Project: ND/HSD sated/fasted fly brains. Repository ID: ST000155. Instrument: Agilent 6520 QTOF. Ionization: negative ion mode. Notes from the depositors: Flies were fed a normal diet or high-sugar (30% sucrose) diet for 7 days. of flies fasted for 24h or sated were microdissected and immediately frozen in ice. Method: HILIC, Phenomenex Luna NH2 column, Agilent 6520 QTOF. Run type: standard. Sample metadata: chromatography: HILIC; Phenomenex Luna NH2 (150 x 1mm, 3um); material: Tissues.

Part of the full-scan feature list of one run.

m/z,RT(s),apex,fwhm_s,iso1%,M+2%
247.049,1770,5.5e2,11,-,-
640.783,1770,5.4e2,33,-,-
214.913,1772,1.3e3,63,-,-
657.792,1772,8.2e2,71,-,-
353.858,1772,7.2e2,25,-,-
374.850,1772,5.8e2,10,-,-
233.045,1773,9.5e2,33,-,-
637.783,1773,7.2e2,53,-,-
272.878,1773,6.5e2,10,-,-
287.912,1774,1.1e3,31,-,-
364.889,1775,9.6e2,19,-,-
152.930,1775,8.8e2,19,-,-
560.806,1775,7.9e2,39,-,-
209.067,1775,6.8e2,7,-,-
478.840,1775,6.2e2,6,-,-
595.787,1776,6.2e2,6,-,-
174.061,1777,5.3e2,12,-,-
413.874,1778,1.1e3,9,-,-
553.819,1778,9.2e2,56,-,-
177.040,1778,8.8e2,22,-,-
339.898,1778,7.9e2,27,-,-
639.783,1778,7.7e2,60,-,-
700.804,1778,5.6e2,19,-,-
330.917,1779,8.8e2,8,-,-
501.837,1779,8.8e2,28,-,-
639.788,1780,7.8e2,22,-,-
152.934,1781,7.4e2,8,-,-
168.962,1782,6.5e2,5,-,-
681.793,1782,5.6e2,45,-,-
199.171,1783,7.0e2,22,-,-
212.073,1783,5.7e2,7,-,-
205.159,1783,5.5e2,16,-,-
272.882,1783,5.4e2,16,-,-
235.182,1784,1.1e3,60,-,-
339.895,1784,7.3e2,24,-,-
691.977,1785,1.0e3,55,-,-
227.203,1785,7.1e2,5,-,-
285.047,1786,1.2e3,55,-,-
314.899,1786,8.5e2,9,-,-
176.930,1786,8.0e2,44,-,-
312.980,1786,6.3e2,16,-,-
490.798,1787,1.1e3,18,-,-
478.834,1787,6.1e2,9,-,-
195.033,1787,6.1e2,31,-,-
630.787,1787,5.4e2,13,-,-
656.795,1788,1.3e3,15,-,-
416.869,1788,9.5e2,9,-,-
313.909,1788,6.1e2,12,-,-
186.974,1789,1.3e3,83,-,-
253.022,1789,7.5e2,10,-,-
141.018,1789,6.0e2,8,-,-
259.921,1790,1.2e3,50,-,-
595.788,1790,5.7e2,14,-,-
366.887,1790,5.6e2,24,-,-
520.847,1791,1.2e3,50,-,-
442.869,1791,1.0e3,55,-,-
212.915,1791,9.8e2,33,-,-
114.927,1791,8.8e2,41,-,-
209.934,1791,6.8e2,53,-,-
174.058,1791,6.0e2,17,-,-
193.055,1792,9.7e2,30,-,-
233.045,1792,9.7e2,22,-,-
209.067,1792,6.9e2,31,-,-
630.795,1792,6.3e2,6,-,-
150.936,1793,1.2e3,71,-,-
554.817,1793,7.6e2,33,-,-
658.793,1793,5.9e2,30,-,-
656.792,1794,1.3e3,97,-,-
358.879,1794,8.5e2,76,-,-
155.061,1794,6.8e2,122,-,-
227.201,1794,6.8e2,14,-,-
353.857,1794,6.4e2,12,-,-
270.931,1794,5.6e2,10,-,-
168.963,1794,5.4e2,24,-,-
716.752,1794,5.3e2,19,-,-
356.995,1795,1.1e3,75,31,-
253.019,1795,8.5e2,71,-,-
435.082,1796,1.2e3,9,32,-
477.837,1796,1.1e3,22,-,-
478.837,1796,7.1e2,25,-,-
502.836,1796,7.0e2,36,-,-
364.888,1797,1.0e3,40,-,-
417.079,1797,6.8e2,16,-,-
247.049,1797,6.7e2,17,-,-
657.801,1797,6.0e2,7,-,-
256.237,1797,5.7e2,14,-,-
595.780,1798,8.4e2,6,-,-
174.060,1798,6.8e2,22,-,-
550.767,1798,6.7e2,47,-,-
195.035,1799,5.5e2,14,-,-
143.108,1800,1.3e3,85,-,-
430.835,1800,1.2e3,60,38,-
983.996,1800,1.0e3,83,-,-
173.113,1800,5.3e2,8,-,-
311.905,1801,1.1e3,80,-,-
441.870,1801,1.0e3,28,-,-
399.864,1801,9.8e2,41,-,-
374.854,1801,7.7e2,49,-,-
958.968,1801,7.5e2,19,-,-
435.087,1801,6.7e2,7,-,-
